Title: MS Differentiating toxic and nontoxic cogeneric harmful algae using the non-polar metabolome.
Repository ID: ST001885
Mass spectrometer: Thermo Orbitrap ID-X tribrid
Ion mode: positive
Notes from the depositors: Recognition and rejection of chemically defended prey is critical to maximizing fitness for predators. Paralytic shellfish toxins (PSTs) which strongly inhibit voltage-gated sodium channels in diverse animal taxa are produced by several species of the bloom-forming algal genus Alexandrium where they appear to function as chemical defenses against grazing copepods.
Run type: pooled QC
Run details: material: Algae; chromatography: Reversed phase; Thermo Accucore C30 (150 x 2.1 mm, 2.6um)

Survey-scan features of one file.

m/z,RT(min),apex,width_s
974.723,6.79,8.9e5,4
1852.275,6.79,7.1e5,2
1577.388,6.79,7.1e5,5
1121.806,6.79,5.5e5,3
766.656,6.79,5.4e5,6
950.780,6.79,5.3e5,9
1847.319,6.80,2.5e6,3
988.818,6.80,1.7e6,4
896.677,6.80,1.7e6,6
988.739,6.80,1.2e6,4
1192.933,6.80,1.1e6,3
1543.432,6.80,1.1e6,3
913.632,6.80,1.1e6,3
857.706,6.80,9.4e5,7
844.645,6.80,8.3e5,4
1332.913,6.80,7.9e5,3
953.605,6.80,6.9e5,4
750.559,6.80,6.8e5,13
1824.323,6.80,6.1e5,3
918.740,6.80,3.4e6,4
944.755,6.80,2.4e6,4
959.687,6.80,2.2e6,4
508.545,6.80,9.8e5,3
848.698,6.80,6.3e5,6
1029.852,6.80,6.1e5,2
926.745,6.81,3.8e6,4
914.745,6.81,2.0e6,2
1014.833,6.81,1.2e6,3
874.713,6.81,7.9e5,9
976.796,6.81,6.4e5,6
1305.343,6.81,6.3e5,3
1020.823,6.81,6.0e5,4
1348.411,6.81,5.7e5,4
1170.818,6.82,3.1e6,3
1149.758,6.82,1.8e6,3
856.703,6.82,1.7e6,8
976.760,6.82,1.6e6,4
1078.864,6.82,1.5e6,3
1232.964,6.82,1.4e6,3
917.579,6.82,1.2e6,4
1008.765,6.82,8.3e5,4
847.646,6.82,6.7e5,3
930.719,6.83,4.0e6,7
994.771,6.83,2.8e6,3
884.734,6.83,2.2e6,4
1064.849,6.83,1.6e6,3
1578.423,6.83,7.9e5,3
955.700,6.83,6.8e5,4
1090.864,6.83,6.7e5,3
1651.406,6.83,6.6e5,6
668.583,6.83,5.4e5,3
1371.379,6.83,5.4e5,3
1653.405,6.83,5.3e5,6
1007.289,6.84,4.6e6,4
619.527,6.84,2.0e6,3
1216.065,6.84,1.8e6,2
1218.366,6.84,9.9e5,3
834.682,6.84,8.6e5,3
579.535,6.84,8.2e5,3
1021.304,6.84,7.5e5,3
1212.114,6.84,6.0e5,2
912.677,6.84,5.6e5,6
934.749,6.85,3.4e6,6
537.572,6.85,3.2e6,4
624.677,6.85,2.2e6,3
1070.787,6.85,2.0e6,4
913.711,6.85,1.8e6,3
638.692,6.85,1.3e6,3
640.588,6.85,1.1e6,3
1008.309,6.85,1.0e6,3
910.750,6.85,9.4e5,4
764.640,6.85,9.2e5,4
832.703,6.85,7.6e5,5
860.697,6.85,6.3e5,3
1023.303,6.85,6.1e5,2
848.734,6.85,5.9e5,6
968.770,6.86,4.4e6,3
889.632,6.86,3.1e6,3
859.664,6.86,1.2e6,7
1005.716,6.86,9.8e5,7
846.661,6.86,9.5e5,6
1176.901,6.86,8.9e5,4
1620.448,6.86,7.2e5,3
796.703,6.86,5.9e5,3
770.687,6.86,5.4e5,2
872.677,6.87,1.8e6,3
1660.518,6.87,1.3e6,3
1619.449,6.87,9.1e5,4
1617.450,6.87,7.9e5,3
1652.406,6.87,7.3e5,7
870.740,6.87,6.5e5,4
1801.334,6.87,6.3e5,2
1146.817,6.88,1.5e6,2
173.448,6.88,1.0e6,12
1851.350,6.88,1.0e6,3
1196.834,6.88,6.5e5,4
939.647,6.89,4.7e6,4
1026.776,6.89,2.3e6,6
570.546,6.89,1.3e6,3
946.692,6.89,1.3e6,3
640.624,6.89,1.1e6,3
553.519,6.89,9.0e5,3
641.628,6.89,7.8e5,3
903.748,6.89,7.1e5,3
855.669,6.89,6.1e5,3
991.758,6.89,5.8e5,3
913.696,6.89,5.8e5,3
831.669,6.89,5.7e5,4
1178.866,6.89,5.7e5,3
861.680,6.90,4.4e6,3
1022.754,6.90,3.6e6,3
850.713,6.90,2.9e6,3
882.719,6.90,2.6e6,6
820.646,6.90,2.4e6,3
876.729,6.90,2.0e6,3
1749.303,6.90,1.5e6,3
1647.257,6.90,1.3e6,2
961.768,6.90,1.1e6,6
888.708,6.90,1.0e6,3
808.645,6.90,9.7e5,4
1308.913,6.90,8.6e5,4
654.640,6.90,7.9e5,3
1423.432,6.90,6.8e5,3
1652.212,6.90,6.8e5,3
926.781,6.90,6.2e5,4
758.630,6.90,6.1e5,5
1279.370,6.90,5.4e5,3
826.714,6.91,1.6e6,3
928.739,6.91,8.8e5,4
1651.443,6.91,8.7e5,2
1096.802,6.91,8.5e5,5
764.574,6.91,7.6e5,24
1725.426,6.91,6.7e5,5
1337.412,6.91,5.9e5,4
978.776,6.91,5.4e5,16
984.765,6.92,4.7e6,8
830.687,6.92,1.9e6,7
592.676,6.92,1.9e6,4
1010.781,6.92,1.5e6,6
1166.865,6.92,1.1e6,3
960.765,6.92,1.0e6,6
1381.361,6.92,7.9e5,3
1727.424,6.92,7.0e5,6
1379.362,6.92,6.9e5,3
770.630,6.92,6.2e5,3
887.674,6.92,6.1e5,3
943.758,6.92,5.7e5,7
908.734,6.92,2.7e6,6
1002.812,6.92,1.6e6,5
937.689,6.92,1.5e6,3
1016.828,6.92,1.0e6,4
890.687,6.92,9.2e5,3
989.721,6.92,8.3e5,4
813.659,6.92,5.6e5,3
900.729,6.94,4.0e6,7
834.718,6.94,2.2e6,3
744.593,6.94,1.5e6,4
994.786,6.94,1.5e6,3
1692.470,6.94,1.3e6,3
860.734,6.94,1.3e6,4
1734.536,6.94,1.2e6,3
915.648,6.94,1.1e6,3
1178.917,6.94,1.1e6,3
1693.468,6.94,8.8e5,3
1691.469,6.94,7.8e5,3
869.558,6.94,5.5e5,3
968.770,6.95,2.1e6,4
889.632,6.95,2.0e6,3
901.584,6.95,1.9e6,4
1192.881,6.95,1.8e6,3
898.692,6.95,1.7e6,3
957.774,6.95,1.6e6,3
980.770,6.95,1.6e6,4
780.629,6.95,1.0e6,5
914.723,6.95,9.5e5,2
905.684,6.95,7.8e5,7
1726.425,6.95,7.4e5,7
1292.385,6.95,6.9e5,3
1030.786,6.96,4.3e6,3
1044.802,6.96,3.3e6,3
965.663,6.96,3.0e6,4
982.750,6.96,2.6e6,6
988.739,6.96,2.5e6,4
955.758,6.96,2.4e6,3
872.677,6.96,1.7e6,6
931.700,6.96,1.1e6,7
1022.808,6.96,8.9e5,4
794.687,6.96,8.1e5,4
1016.849,6.96,8.0e5,6
972.708,6.96,7.8e5,3
810.718,6.96,7.7e5,4
839.674,6.96,6.6e5,4
1066.843,6.96,5.4e5,4
948.708,6.97,3.7e6,4
1006.786,6.97,3.7e6,7
1020.802,6.97,3.4e6,3
941.663,6.97,2.3e6,7
964.739,6.97,1.9e6,4
1052.828,6.97,1.0e6,3
1008.792,6.97,8.6e5,3
1778.339,6.97,6.2e5,2
626.608,6.98,3.1e6,4
946.771,6.98,1.4e6,4
1082.328,6.98,1.3e6,4
1096.324,6.98,1.1e6,3
948.786,6.98,1.1e6,4
810.661,6.98,1.0e6,11
839.616,6.99,3.8e6,4
978.833,6.99,3.7e6,4
822.661,6.99,1.7e6,3
1218.948,6.99,1.7e6,3
953.764,6.99,1.2e6,7
173.448,6.99,8.7e5,4
1030.865,6.99,7.4e5,4
930.755,6.99,7.2e5,4
1313.048,6.99,6.4e5,4
890.723,6.99,5.7e5,4
958.750,7.00,4.3e6,8
1427.372,7.00,4.1e6,6
832.703,7.00,2.9e6,7
917.579,7.00,1.1e6,3
915.705,7.00,8.5e5,5
878.745,7.00,6.9e5,7
963.705,7.00,6.4e5,3
1426.371,7.01,2.6e6,6
1068.820,7.01,1.8e6,4
1808.555,7.01,1.1e6,3
892.703,7.01,9.4e5,3
1573.967,7.01,8.9e5,3
837.658,7.01,8.8e5,4
992.791,7.01,8.6e5,4
889.690,7.01,6.0e5,6
796.682,7.02,3.8e6,4
884.734,7.02,3.3e6,10
712.588,7.02,2.3e6,4
1768.486,7.02,8.4e5,3
852.729,7.02,6.1e5,7
904.760,7.03,1.3e6,4
929.616,7.03,7.9e5,4
695.561,7.03,6.7e5,3
863.616,7.03,5.4e5,3
954.776,7.03,4.5e6,4
910.750,7.03,3.9e6,7
939.718,7.03,3.6e6,7
970.786,7.03,2.6e6,3
1007.789,7.03,2.5e6,7
1021.805,7.03,2.1e6,3
996.801,7.03,1.8e6,3
808.703,7.03,1.6e6,4
917.663,7.03,1.5e6,4
952.760,7.03,1.5e6,13
940.739,7.03,1.3e6,3
892.651,7.03,1.0e6,7
902.781,7.03,8.3e5,6
928.739,7.03,8.2e5,3
878.781,7.03,7.9e5,5
1077.758,7.03,5.3e5,3
924.708,7.04,3.9e6,3
982.786,7.04,3.0e6,3
858.719,7.04,2.8e6,13
991.679,7.04,2.6e6,4
1014.755,7.04,2.0e6,4
883.722,7.04,1.4e6,4
1158.818,7.04,1.3e6,4
697.718,7.04,1.3e6,4
918.718,7.04,1.2e6,4
978.812,7.04,1.1e6,3
952.797,7.04,7.9e5,5
966.812,7.04,7.8e5,4
711.734,7.04,7.5e5,3
928.797,7.04,6.4e5,6
836.734,7.04,6.1e5,7
959.731,7.04,6.0e5,5
1046.817,7.05,4.3e6,3
1070.817,7.05,3.2e6,3
898.692,7.05,2.2e6,4
980.792,7.05,1.6e6,4
1606.153,7.05,1.3e6,3
1366.404,7.05,8.2e5,3
1799.482,7.05,5.5e5,2
610.613,7.06,3.3e6,4
967.679,7.06,3.2e6,4
990.754,7.06,2.5e6,4
1607.157,7.06,2.1e6,3
1124.834,7.06,1.3e6,4
882.698,7.06,1.2e6,4
1932.416,7.06,5.7e5,3
784.703,7.06,5.7e5,4
988.797,7.06,5.3e5,4
934.750,7.07,2.5e6,7
742.635,7.07,1.9e6,4
784.645,7.07,1.8e6,6
864.707,7.07,1.1e6,2
860.734,7.07,1.0e6,4
1103.773,7.07,7.6e5,3
772.645,7.07,6.6e5,3
1250.881,7.07,6.4e5,4
811.664,7.07,6.2e5,5
1839.506,7.07,6.2e5,2
954.812,7.07,5.6e5,5
1843.504,7.07,5.5e5,2
1004.828,7.07,5.3e5,7
1050.785,7.08,2.0e6,3
863.686,7.08,1.8e6,3
1056.821,7.08,1.5e6,3
841.632,7.08,1.4e6,6
1882.574,7.08,1.0e6,4
1030.805,7.08,7.8e5,3
536.577,7.08,6.1e5,3
804.672,7.09,3.5e6,3
1082.836,7.09,3.1e6,3
716.619,7.09,1.2e6,3
960.766,7.09,6.5e5,5
810.719,7.09,5.6e5,6
1500.390,7.10,2.1e6,6
938.781,7.10,1.4e6,3
1156.347,7.10,7.6e5,4
1169.343,7.10,6.5e5,4
1155.327,7.11,3.8e6,4
1501.390,7.11,3.3e6,6
1506.122,7.11,2.8e6,3
973.804,7.11,2.2e6,4
959.785,7.11,2.1e6,7
916.739,7.11,1.7e6,6
1200.938,7.11,1.3e6,3
990.797,7.11,1.3e6,5
760.645,7.11,1.3e6,4
894.666,7.11,1.1e6,4
696.614,7.11,8.1e5,5
966.755,7.12,3.4e6,3
642.603,7.12,2.1e6,3
863.674,7.12,7.4e5,10
1017.694,7.12,5.6e5,2
1096.834,7.12,5.5e5,4
880.761,7.13,4.6e6,3
878.745,7.13,2.3e6,3
904.760,7.13,2.3e6,3
950.723,7.13,1.5e6,3
885.716,7.13,8.8e5,3
1082.817,7.13,7.8e5,3
1000.739,7.13,6.8e5,3
994.785,7.13,6.6e5,6
647.559,7.13,5.6e5,2
1058.817,7.14,4.3e6,3
854.745,7.14,3.4e6,3
1072.833,7.14,3.4e6,3
993.694,7.14,2.7e6,3
906.755,7.14,2.5e6,5
1341.079,7.14,9.9e5,4
748.645,7.14,7.3e5,5
1018.777,7.14,6.6e5,2
859.700,7.14,6.1e5,3
1080.822,7.14,5.7e5,8
1874.498,7.14,5.6e5,4
920.771,7.14,1.8e6,7
1018.864,7.14,1.2e6,4
839.686,7.14,1.0e6,8
1807.381,7.14,8.3e5,5
1070.836,7.14,8.0e5,7
1032.880,7.14,7.8e5,4
891.706,7.14,7.4e5,6
932.734,7.14,7.0e5,3
1781.366,7.14,5.7e5,3
1441.423,7.14,5.7e5,4
1299.032,7.14,5.5e5,4
824.677,7.15,1.4e6,9
173.448,7.15,1.1e6,4
834.719,7.15,1.0e6,9
1956.592,7.15,1.0e6,3
1006.844,7.15,9.4e5,5
1832.384,7.15,8.0e5,3
1755.350,7.16,4.4e6,3
798.661,7.16,2.1e6,5
1096.852,7.16,2.0e6,5
1703.319,7.16,1.7e6,3
1706.334,7.16,1.2e6,3
982.750,7.16,1.1e6,4
1007.846,7.16,1.0e6,3
862.747,7.16,9.6e5,3
1857.397,7.16,7.8e5,3
837.738,7.16,6.4e5,2
934.719,7.16,6.4e5,4
928.760,7.17,3.8e6,7
936.765,7.17,3.8e6,4
890.704,7.17,3.1e6,3
942.755,7.17,3.0e6,3
948.786,7.17,2.5e6,5
848.677,7.17,2.3e6,4
962.781,7.17,1.6e6,3
1734.290,7.17,1.4e6,3
928.739,7.17,1.2e6,3
945.610,7.17,9.3e5,4
684.614,7.17,9.2e5,5
946.613,7.17,9.1e5,3
1760.306,7.17,9.0e5,3
747.612,7.17,8.2e5,2
942.776,7.17,7.8e5,2
1709.278,7.17,6.7e5,2
998.838,7.17,6.5e5,3
980.792,7.18,2.1e6,5
